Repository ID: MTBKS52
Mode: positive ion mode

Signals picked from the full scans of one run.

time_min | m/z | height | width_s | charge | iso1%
0.08 | 112.957 | 1.2e1 | 3 | - | -
0.09 | 107.951 | 1.2e1 | 10 | - | -
0.10 | 145.931 | 2.1e1 | 6 | - | -
0.11 | 143.956 | 1.9e1 | 2 | - | -
0.12 | 145.936 | 3.3e1 | 6 | - | -
0.12 | 142.962 | 1.5e1 | 3 | - | -
0.12 | 139.966 | 1.3e1 | 7 | - | -
0.14 | 118.943 | 1.9e1 | 6 | - | -
0.16 | 130.970 | 3.6e1 | 8 | - | -
0.17 | 135.947 | 2.0e1 | 7 | - | -
0.19 | 143.957 | 2.0e1 | 3 | - | -
0.19 | 157.999 | 6.5e0 | 3 | - | -
0.21 | 142.963 | 1.5e1 | 6 | - | -
0.21 | 135.942 | 1.4e1 | 6 | - | -
0.21 | 112.964 | 1.0e1 | 4 | - | -
0.23 | 130.968 | 3.7e1 | 13 | - | -
0.23 | 112.958 | 8.9e0 | 7 | - | -
0.24 | 195.919 | 9.1e0 | 6 | - | -
0.24 | 129.042 | 8.1e0 | 5 | - | -
0.24 | 139.021 | 7.1e0 | 5 | - | -
0.25 | 155.001 | 2.0e1 | 7 | - | -
0.25 | 115.963 | 6.7e0 | 8 | - | -
0.26 | 143.960 | 3.0e1 | 9 | - | -
0.27 | 114.965 | 1.1e1 | 4 | - | -
0.28 | 117.937 | 2.5e1 | 8 | - | -
0.30 | 107.950 | 1.2e1 | 3 | - | -
0.30 | 118.948 | 1.1e1 | 3 | - | -
0.30 | 159.967 | 1.0e1 | 6 | - | -
0.30 | 111.025 | 1.0e1 | 4 | - | -
0.33 | 101.967 | 7.1e0 | 2 | - | -
0.37 | 145.928 | 2.2e1 | 6 | - | -
0.39 | 157.030 | 7.1e0 | 5 | - | -
0.40 | 139.969 | 1.8e1 | 6 | - | -
0.40 | 107.948 | 1.1e1 | 7 | - | -
0.41 | 135.944 | 1.5e1 | 5 | - | -
0.42 | 102.094 | 2.4e1 | 14 | - | -
0.43 | 139.964 | 1.5e1 | 13 | - | -
0.45 | 117.937 | 2.1e1 | 5 | - | -
0.46 | 118.947 | 1.5e1 | 4 | - | -
0.50 | 142.958 | 9.5e0 | 7 | - | -
0.51 | 143.960 | 1.8e1 | 4 | - | -
0.52 | 100.931 | 7.1e0 | 3 | - | -
0.52 | 182.973 | 7.6e0 | 6 | - | -
0.53 | 117.936 | 2.7e1 | 9 | - | -
0.55 | 143.961 | 2.7e1 | 4 | - | -
0.57 | 185.985 | 1.3e1 | 4 | - | -
0.57 | 114.966 | 1.0e1 | 6 | - | -
0.58 | 113.964 | 4.5e1 | 6 | - | -
0.58 | 100.936 | 8.1e0 | 4 | - | -
0.59 | 128.955 | 3.4e1 | 19 | - | -
0.59 | 241.888 | 1.4e1 | 4 | - | -
0.60 | 112.954 | 8.0e0 | 6 | - | -
0.63 | 186.955 | 2.3e1 | 4 | - | -
0.63 | 139.966 | 1.2e1 | 4 | - | -
0.63 | 126.958 | 9.1e0 | 4 | - | -
0.63 | 184.984 | 9.1e0 | 7 | - | -
0.63 | 107.949 | 7.1e0 | 5 | - | -
0.64 | 142.962 | 1.5e1 | 3 | - | -
0.65 | 145.935 | 2.1e1 | 5 | - | -
0.66 | 128.952 | 3.7e1 | 4 | - | -
0.66 | 102.090 | 2.4e1 | 13 | - | -
0.68 | 146.166 | 4.8e1 | 3 | - | -
0.70 | 527.879 | 5.4e1 | 3 | - | -
0.70 | 296.945 | 4.1e1 | 3 | - | -
0.70 | 133.000 | 3.8e1 | 4 | - | -
0.70 | 446.831 | 2.6e1 | 4 | - | -
0.71 | 441.876 | 5.2e1 | 4 | - | -
0.71 | 215.915 | 4.8e1 | 4 | - | -
0.71 | 244.876 | 4.7e1 | 3 | - | -
0.71 | 100.025 | 3.9e1 | 4 | - | -
0.71 | 127.027 | 3.4e1 | 3 | - | -
0.71 | 116.989 | 2.6e1 | 4 | - | -
0.71 | 483.852 | 2.6e1 | 3 | - | -
0.71 | 131.039 | 2.6e1 | 3 | - | -
0.71 | 242.001 | 2.6e1 | 3 | - | -
0.71 | 703.797 | 2.0e1 | 2 | - | -
0.71 | 297.948 | 2.0e1 | 3 | - | -
0.71 | 153.030 | 1.8e1 | 4 | - | -
0.71 | 110.265 | 1.8e1 | 3 | - | -
0.71 | 204.969 | 1.2e1 | 2 | - | -
0.72 | 415.878 | 5.4e1 | 3 | - | -
0.72 | 123.041 | 4.6e1 | 3 | - | -
0.72 | 701.797 | 4.5e1 | 3 | - | -
0.72 | 256.942 | 4.1e1 | 4 | - | -
0.72 | 152.036 | 2.2e1 | 4 | - | -
0.72 | 513.806 | 1.0e1 | 4 | - | -
0.73 | 226.992 | 2.1e1 | 4 | - | -
0.77 | 276.874 | 4.8e1 | 3 | - | -
0.78 | 1125.471 | 5.4e1 | 3 | - | -
0.78 | 1215.421 | 5.0e1 | 3 | - | -
0.78 | 1386.353 | 3.8e1 | 3 | - | -
0.78 | 1073.505 | 3.6e1 | 3 | - | -
0.78 | 866.596 | 3.6e1 | 3 | - | -
0.79 | 1210.416 | 4.8e1 | 2 | - | -
0.79 | 1175.437 | 4.7e1 | 2 | - | -
0.79 | 1388.316 | 4.4e1 | 2 | - | -
0.79 | 1376.351 | 3.7e1 | 2 | - | -
0.79 | 1036.496 | 5.3e1 | 2 | - | -
0.79 | 1160.451 | 4.3e1 | 2 | - | -
0.79 | 1286.383 | 4.3e1 | 4 | - | -
0.85 | 120.065 | 5.4e1 | 3 | - | -
0.85 | 373.031 | 1.3e1 | 3 | - | -
0.85 | 554.880 | 1.5e1 | 2 | - | -
0.88 | 277.029 | 2.5e1 | 3 | - | -
0.88 | 252.973 | 2.4e1 | 5 | - | -
0.88 | 145.056 | 1.5e1 | 5 | - | -
0.89 | 565.215 | 2.6e1 | 2 | - | -
0.90 | 458.123 | 2.4e1 | 2 | - | -
0.92 | 265.019 | 4.9e1 | 7 | - | -
0.92 | 111.044 | 3.5e1 | 2 | - | -
0.93 | 255.110 | 3.5e1 | 5 | - | -
0.94 | 271.081 | 5.6e1 | 2 | - | -
0.94 | 133.060 | 2.1e1 | 3 | - | -
0.95 | 900.213 | 5.0e1 | 3 | - | -
0.95 | 336.066 | 4.9e1 | 4 | - | -
0.95 | 259.082 | 3.7e1 | 3 | - | -
0.95 | 677.186 | 3.6e1 | 3 | - | -
0.95 | 1126.304 | 1.9e1 | 3 | - | -
0.96 | 414.049 | 3.8e1 | 4 | - | -
0.96 | 112.048 | 2.4e1 | 3 | - | -
0.96 | 204.091 | 2.3e1 | 2 | - | -
0.96 | 367.107 | 1.8e1 | 6 | - | -
0.96 | 189.039 | 1.8e1 | 4 | - | -
0.96 | 134.046 | 5.4e1 | 6 | - | -
0.96 | 275.996 | 5.3e1 | 9 | - | -
0.96 | 428.058 | 2.5e1 | 3 | - | -
0.96 | 146.094 | 2.5e1 | 3 | - | -
0.96 | 104.070 | 1.8e1 | 3 | - | -
0.97 | 836.132 | 4.8e1 | 4 | - | -
0.97 | 805.183 | 3.6e1 | 4 | - | -
0.97 | 247.041 | 3.3e1 | 3 | - | -
0.97 | 494.004 | 3.2e1 | 6 | - | -
0.97 | 363.004 | 2.8e1 | 4 | - | -
0.97 | 799.127 | 1.5e1 | 4 | - | -
0.97 | 105.110 | 1.4e1 | 4 | - | -
0.98 | 531.065 | 4.3e1 | 4 | - | -
0.98 | 837.122 | 4.1e1 | 6 | - | -
0.98 | 775.143 | 2.4e1 | 4 | - | -
0.98 | 499.113 | 2.3e1 | 3 | - | -
0.98 | 487.035 | 1.6e1 | 3 | - | -
0.99 | 859.129 | 4.2e1 | 4 | 1 | 49
0.99 | 874.100 | 2.5e1 | 3 | - | -
0.99 | 890.032 | 1.2e1 | 3 | - | -
1.01 | 321.965 | 2.8e1 | 2 | - | -
1.01 | 184.076 | 1.7e1 | 5 | - | -
1.01 | 509.024 | 1.0e1 | 4 | - | -
1.01 | 460.205 | 3.4e1 | 3 | - | -
1.01 | 116.072 | 1.1e1 | 3 | - | -
1.01 | 130.974 | 1.0e1 | 3 | - | -
1.02 | 496.020 | 9.3e0 | 3 | - | -
1.03 | 174.895 | 1.4e1 | 6 | - | -
1.03 | 219.029 | 9.3e0 | 6 | - | -
1.04 | 530.065 | 1.5e1 | 2 | - | -
1.05 | 133.054 | 1.3e1 | 2 | - | -
1.06 | 368.005 | 1.6e1 | 4 | - | -
1.06 | 102.096 | 1.5e1 | 5 | - | -
1.07 | 324.981 | 2.4e1 | 4 | - | -
1.07 | 177.958 | 1.3e1 | 4 | - | -
1.07 | 321.974 | 2.4e1 | 2 | - | -
1.07 | 134.042 | 1.9e1 | 6 | - | -
1.07 | 264.027 | 1.5e1 | 5 | - | -
1.09 | 205.950 | 3.9e1 | 7 | - | -
1.09 | 131.046 | 1.1e1 | 6 | - | -
1.10 | 277.032 | 4.3e1 | 7 | - | -
1.11 | 322.971 | 3.7e1 | 3 | - | -
1.11 | 102.060 | 1.0e1 | 4 | - | -
1.12 | 113.964 | 2.2e1 | 11 | - | -
1.12 | 139.037 | 1.9e1 | 3 | - | -
1.12 | 116.041 | 7.1e0 | 9 | - | -
1.13 | 184.070 | 1.0e1 | 6 | - | -
1.13 | 451.054 | 9.3e0 | 3 | - | -
1.14 | 129.036 | 7.3e0 | 6 | - | -
1.16 | 102.094 | 1.8e1 | 3 | - | -
1.17 | 147.072 | 1.8e1 | 6 | - | -
1.18 | 276.123 | 3.6e1 | 3 | - | -
1.18 | 130.050 | 3.5e1 | 10 | - | -
1.18 | 127.036 | 1.2e1 | 4 | - | -
1.18 | 141.958 | 3.3e1 | 5 | - | -
1.18 | 113.968 | 2.6e1 | 6 | - | -
1.18 | 130.967 | 2.0e1 | 3 | - | -
1.19 | 143.034 | 1.5e1 | 6 | - | -
1.20 | 382.078 | 3.0e1 | 5 | - | -
1.20 | 247.049 | 2.1e1 | 4 | - | -
1.21 | 113.961 | 2.6e1 | 5 | - | -
1.22 | 275.996 | 3.2e1 | 5 | - | -
1.22 | 202.946 | 1.1e1 | 5 | - | -
1.23 | 147.078 | 1.2e1 | 4 | - | -
1.23 | 338.104 | 8.1e0 | 3 | - | -
1.23 | 145.956 | 1.3e1 | 5 | - | -
1.23 | 102.057 | 9.1e0 | 6 | - | -
1.23 | 114.977 | 8.1e0 | 7 | - | -
1.23 | 186.956 | 7.1e0 | 3 | - | -
1.24 | 127.040 | 1.9e1 | 8 | - | -
1.25 | 174.080 | 8.0e0 | 5 | - | -
1.27 | 152.058 | 4.3e1 | 4 | - | -
1.28 | 128.954 | 2.3e1 | 8 | - | -
1.28 | 275.990 | 2.3e1 | 4 | - | -
1.28 | 332.961 | 7.1e0 | 3 | - | -
1.29 | 101.025 | 1.1e1 | 6 | - | -
1.29 | 127.043 | 1.7e1 | 3 | - | -
1.29 | 308.100 | 1.6e1 | 3 | - | -
1.30 | 365.089 | 2.5e1 | 3 | - | -
1.30 | 109.029 | 7.7e0 | 6 | - | -
1.31 | 161.092 | 4.8e1 | 3 | - | -
1.31 | 277.034 | 3.4e1 | 5 | - | -
1.31 | 382.080 | 1.1e1 | 5 | - | -
1.32 | 130.967 | 2.0e1 | 7 | - | -
1.32 | 115.043 | 1.5e1 | 4 | - | -
1.32 | 147.083 | 9.7e0 | 3 | - | -
1.33 | 124.040 | 2.3e1 | 4 | - | -
1.33 | 189.039 | 1.9e1 | 6 | - | -
1.33 | 145.935 | 1.2e1 | 5 | - | -
1.34 | 130.055 | 2.0e1 | 4 | - | -
1.34 | 155.006 | 1.0e1 | 4 | - | -
1.35 | 102.092 | 2.0e1 | 6 | - | -
1.35 | 113.024 | 1.3e1 | 3 | - | -
1.36 | 158.965 | 2.9e1 | 4 | - | -
1.36 | 104.110 | 2.8e1 | 8 | - | -
1.36 | 125.026 | 1.1e1 | 4 | - | -
1.37 | 169.013 | 4.2e1 | 6 | - | -
1.38 | 244.999 | 1.2e1 | 4 | - | -
1.39 | 263.012 | 1.7e1 | 5 | - | -
1.40 | 148.058 | 2.2e1 | 6 | - | -
1.40 | 102.094 | 2.0e1 | 6 | - | -
1.40 | 117.937 | 1.1e1 | 7 | - | -
1.41 | 191.020 | 2.4e1 | 6 | - | -
1.42 | 432.966 | 6.5e0 | 5 | - | -
1.43 | 104.057 | 2.4e1 | 4 | - | -
1.43 | 381.086 | 2.2e1 | 5 | - | -
1.43 | 128.951 | 1.3e1 | 5 | - | -
1.44 | 130.969 | 2.3e1 | 4 | - | -
1.44 | 114.973 | 1.0e1 | 9 | - | -
1.44 | 118.946 | 7.6e0 | 5 | - | -
1.45 | 285.951 | 2.0e1 | 4 | - | -
1.47 | 462.978 | 4.3e1 | 2 | - | -
1.47 | 538.114 | 9.1e0 | 4 | - | -
1.48 | 222.060 | 5.1e1 | 3 | - | -
1.48 | 125.025 | 4.4e1 | 4 | - | -
1.48 | 452.988 | 2.0e1 | 6 | - | -
1.48 | 185.950 | 1.0e1 | 5 | - | -
1.49 | 141.015 | 4.2e1 | 3 | - | -
1.49 | 406.145 | 4.2e1 | 4 | - | -
1.50 | 201.956 | 3.6e1 | 4 | - | -
1.50 | 442.979 | 3.4e1 | 3 | - | -
1.50 | 683.911 | 2.5e1 | 3 | - | -
1.50 | 115.036 | 1.3e1 | 3 | - | -
1.51 | 175.025 | 4.3e1 | 3 | - | -
1.51 | 187.110 | 2.6e1 | 3 | - | -
1.51 | 189.045 | 9.1e0 | 6 | - | -
1.52 | 229.152 | 4.9e1 | 4 | - | -
1.52 | 175.113 | 1.2e1 | 3 | - | -
1.53 | 130.965 | 1.8e1 | 4 | - | -
1.56 | 147.077 | 6.9e0 | 4 | - | -
1.57 | 153.042 | 2.8e1 | 3 | - | -
1.58 | 128.954 | 2.4e1 | 3 | - | -
1.60 | 130.052 | 4.6e1 | 5 | - | -
1.61 | 186.957 | 1.4e1 | 4 | - | -
1.61 | 104.109 | 1.3e1 | 3 | - | -
1.62 | 228.967 | 5.3e1 | 5 | - | -
1.62 | 229.158 | 1.2e1 | 4 | - | -
1.63 | 143.964 | 1.6e1 | 4 | - | -
1.63 | 514.127 | 1.6e1 | 8 | - | -
1.63 | 202.951 | 8.1e0 | 4 | - | -
1.63 | 135.951 | 8.1e0 | 5 | - | -
1.64 | 114.971 | 1.1e1 | 5 | - | -
1.66 | 130.969 | 2.7e1 | 8 | - | -
1.66 | 337.088 | 9.9e0 | 4 | - | -
1.66 | 135.942 | 7.1e0 | 4 | - | -
1.67 | 129.021 | 1.6e1 | 6 | - | -
1.67 | 139.010 | 1.9e1 | 5 | - | -
1.67 | 127.037 | 1.0e1 | 3 | - | -
1.68 | 128.952 | 3.0e1 | 9 | - | -
1.69 | 102.094 | 2.5e1 | 15 | - | -
1.70 | 278.574 | 1.4e1 | 3 | - | -
1.71 | 385.097 | 8.0e0 | 6 | - | -
1.72 | 161.046 | 9.1e0 | 4 | - | -
1.73 | 130.051 | 5.4e1 | 8 | - | -
1.73 | 145.951 | 9.1e0 | 5 | - | -
1.75 | 148.060 | 1.4e1 | 9 | - | -
1.75 | 241.889 | 9.1e0 | 5 | - | -
1.75 | 101.968 | 7.1e0 | 3 | - | -
1.77 | 143.962 | 2.4e1 | 13 | - | -
1.78 | 190.070 | 2.2e1 | 4 | - | -
1.78 | 643.167 | 2.6e1 | 5 | - | -
1.81 | 172.063 | 1.3e1 | 2 | - | -
1.81 | 155.003 | 1.3e1 | 6 | - | -
1.81 | 644.152 | 7.1e0 | 3 | - | -
1.81 | 278.573 | 7.1e0 | 5 | - | -
1.82 | 514.133 | 2.3e1 | 10 | - | -
1.83 | 115.038 | 9.1e0 | 3 | - | -
1.84 | 128.950 | 2.3e1 | 4 | - | -
1.86 | 229.157 | 4.2e1 | 6 | - | -
1.87 | 172.958 | 9.1e0 | 3 | - | -
1.88 | 147.045 | 5.5e1 | 3 | - | -
1.88 | 123.045 | 4.5e1 | 3 | - | -
1.88 | 355.078 | 4.2e1 | 4 | - | -
1.88 | 119.050 | 3.7e1 | 2 | - | -
1.88 | 166.060 | 3.7e1 | 2 | - | -
1.88 | 614.174 | 2.9e1 | 5 | - | -
1.88 | 538.124 | 2.1e1 | 5 | - | -
1.88 | 485.127 | 1.2e1 | 5 | - | -
1.89 | 219.134 | 3.1e1 | 4 | - | -
1.89 | 290.982 | 2.9e1 | 3 | - | -
1.89 | 159.029 | 1.8e1 | 4 | - | -
1.89 | 241.155 | 4.2e1 | 9 | - | -
1.89 | 157.997 | 7.5e0 | 6 | - | -
1.90 | 145.971 | 1.1e1 | 4 | - | -
1.91 | 260.163 | 2.3e1 | 3 | - | -
1.92 | 170.045 | 5.2e1 | 2 | - | -
1.92 | 142.052 | 1.9e1 | 3 | - | -
1.94 | 169.015 | 3.9e1 | 3 | - | -
1.99 | 117.937 | 1.3e1 | 11 | - | -
2.00 | 311.124 | 1.1e1 | 3 | - | -
2.00 | 100.511 | 7.1e0 | 5 | - | -
2.01 | 186.958 | 2.1e1 | 6 | - | -
2.01 | 702.126 | 9.1e0 | 4 | - | -
2.01 | 325.109 | 8.1e0 | 4 | - | -
2.03 | 116.070 | 2.2e1 | 4 | - | -
2.04 | 322.083 | 1.0e1 | 5 | - | -
2.05 | 288.193 | 1.6e1 | 4 | - | -
2.06 | 137.058 | 1.2e1 | 4 | - | -
2.06 | 114.975 | 9.7e0 | 7 | - | -
2.07 | 201.008 | 9.1e0 | 5 | - | -
2.07 | 193.924 | 7.1e0 | 5 | - | -
2.09 | 128.952 | 3.0e1 | 12 | - | -
2.10 | 102.094 | 2.0e1 | 4 | - | -
2.11 | 221.101 | 1.0e1 | 5 | - | -
2.11 | 112.959 | 1.4e1 | 3 | - | -
2.14 | 128.953 | 4.2e1 | 21 | - | -
2.14 | 322.080 | 1.1e1 | 5 | - | -
2.15 | 155.006 | 2.1e1 | 5 | - | -
2.15 | 139.022 | 7.1e0 | 8 | - | -
2.16 | 306.040 | 8.7e0 | 4 | - | -
2.16 | 307.077 | 7.1e0 | 4 | - | -
2.17 | 130.966 | 3.7e1 | 3 | - | -
2.17 | 102.090 | 2.1e1 | 5 | - | -
2.19 | 158.000 | 1.6e1 | 4 | - | -
2.19 | 112.956 | 1.1e1 | 4 | - | -
2.20 | 481.105 | 2.4e1 | 2 | - | -
2.21 | 568.138 | 3.5e1 | 4 | - | -
2.22 | 111.020 | 1.6e1 | 4 | - | -
2.23 | 186.958 | 2.4e1 | 10 | - | -
2.23 | 100.510 | 7.1e0 | 7 | - | -
2.25 | 169.023 | 8.1e0 | 5 | - | -
2.29 | 114.973 | 1.2e1 | 6 | - | -
2.29 | 539.116 | 1.0e1 | 3 | - | -
2.30 | 109.025 | 1.4e1 | 4 | - | -
2.31 | 158.000 | 1.1e1 | 5 | - | -
2.32 | 189.127 | 2.5e1 | 2 | - | -
2.32 | 145.934 | 1.3e1 | 6 | - | -
2.34 | 130.968 | 5.2e1 | 62 | - | -
2.35 | 374.122 | 1.2e1 | 3 | - | -
2.35 | 185.981 | 1.1e1 | 3 | - | -
2.35 | 112.957 | 1.1e1 | 9 | - | -
2.35 | 185.000 | 8.1e0 | 7 | - | -
2.36 | 117.940 | 9.9e0 | 6 | - | -
2.37 | 102.092 | 2.7e1 | 16 | - | -
2.38 | 128.952 | 3.5e1 | 3 | - | -
2.38 | 143.962 | 1.1e1 | 7 | - | -
2.38 | 182.984 | 1.0e1 | 5 | - | -
2.38 | 102.019 | 8.1e0 | 5 | - | -
2.38 | 314.173 | 8.1e0 | 5 | - | -
2.39 | 155.005 | 2.3e1 | 8 | - | -
2.39 | 100.512 | 8.8e0 | 6 | - | -
2.41 | 186.955 | 2.3e1 | 5 | - | -
2.42 | 328.204 | 1.3e1 | 3 | - | -
2.45 | 281.116 | 1.2e1 | 3 | - | -
2.47 | 100.508 | 8.1e0 | 7 | - | -
2.48 | 111.018 | 1.9e1 | 5 | - | -
2.48 | 288.193 | 1.1e1 | 2 | - | -
2.49 | 116.073 | 2.3e1 | 4 | - | -
2.49 | 434.153 | 9.1e0 | 4 | - | -
2.52 | 182.981 | 8.1e0 | 4 | - | -
2.53 | 189.954 | 2.3e1 | 3 | - | -
2.53 | 110.018 | 8.1e0 | 4 | - | -
2.55 | 158.003 | 1.3e1 | 5 | - | -
2.55 | 143.961 | 8.2e0 | 3 | - | -
2.55 | 155.999 | 6.5e0 | 4 | - | -
2.57 | 102.093 | 2.4e1 | 9 | - | -
2.58 | 159.977 | 1.2e1 | 4 | - | -
2.58 | 188.045 | 8.1e0 | 4 | - | -
2.59 | 338.102 | 1.5e1 | 5 | - | -
2.60 | 434.157 | 3.6e1 | 5 | - | -
2.60 | 143.952 | 9.1e0 | 5 | - | -
2.64 | 384.116 | 5.2e1 | 2 | - | -
2.64 | 115.962 | 1.0e1 | 7 | - | -
2.64 | 117.934 | 6.1e0 | 12 | - | -
2.65 | 111.972 | 1.5e1 | 4 | - | -
2.65 | 110.017 | 1.0e1 | 3 | - | -
2.65 | 217.111 | 7.1e0 | 4 | - | -
2.67 | 158.007 | 9.5e0 | 3 | - | -
2.69 | 143.962 | 7.2e0 | 3 | - | -
2.70 | 441.152 | 1.7e1 | 3 | - | -
2.70 | 156.968 | 7.1e0 | 4 | - | -
2.71 | 376.169 | 8.1e0 | 4 | - | -
2.71 | 115.962 | 1.0e1 | 7 | - | -
2.73 | 102.091 | 2.2e1 | 6 | - | -
2.74 | 159.964 | 1.2e1 | 4 | - | -
2.77 | 115.967 | 1.1e1 | 8 | - | -
2.77 | 128.954 | 4.4e1 | 22 | - | -
